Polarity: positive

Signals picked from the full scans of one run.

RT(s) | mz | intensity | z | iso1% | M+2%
951 | 589.543 | 4.0e1 | - | - | -
951 | 633.625 | 3.3e1 | - | - | -
951 | 165.991 | 1.8e1 | - | - | -
951 | 534.507 | 5.2e1 | - | - | -
951 | 614.567 | 3.8e1 | - | - | -
951 | 145.957 | 3.0e1 | - | - | -
951 | 401.297 | 2.2e1 | - | - | -
951 | 494.798 | 9.8e0 | - | - | -
951 | 124.086 | 7.1e0 | - | - | -
952 | 646.632 | 5.5e1 | - | - | -
952 | 596.616 | 5.4e1 | - | - | -
952 | 623.639 | 4.4e1 | - | - | -
952 | 549.514 | 3.1e1 | - | - | -
952 | 927.243 | 2.1e1 | - | - | -
952 | 476.430 | 1.1e1 | - | - | -
952 | 649.654 | 3.2e1 | - | - | -
952 | 661.639 | 3.2e1 | - | - | -
952 | 586.541 | 2.9e1 | - | - | -
952 | 706.718 | 2.7e1 | - | - | -
952 | 541.551 | 2.2e1 | - | - | -
952 | 689.678 | 2.2e1 | - | - | -
952 | 530.471 | 1.8e1 | - | - | -
952 | 790.612 | 1.3e1 | - | - | -
953 | 675.661 | 3.0e1 | - | - | -
953 | 657.621 | 2.0e1 | - | - | -
953 | 856.536 | 1.9e1 | - | - | -
953 | 584.516 | 1.6e1 | - | - | -
953 | 380.330 | 1.4e1 | - | - | -
953 | 724.656 | 1.3e1 | - | - | -
953 | 551.537 | 4.4e1 | - | - | -
953 | 569.583 | 3.0e1 | - | - | -
953 | 720.735 | 1.7e1 | - | - | -
954 | 616.577 | 5.1e1 | - | - | -
954 | 141.985 | 4.8e1 | - | - | -
954 | 115.969 | 2.6e1 | - | - | -
954 | 684.650 | 2.6e1 | - | - | -
954 | 716.710 | 2.5e1 | - | - | -
954 | 621.610 | 4.6e1 | - | - | -
954 | 407.344 | 2.9e1 | - | - | -
954 | 424.361 | 2.0e1 | - | - | -
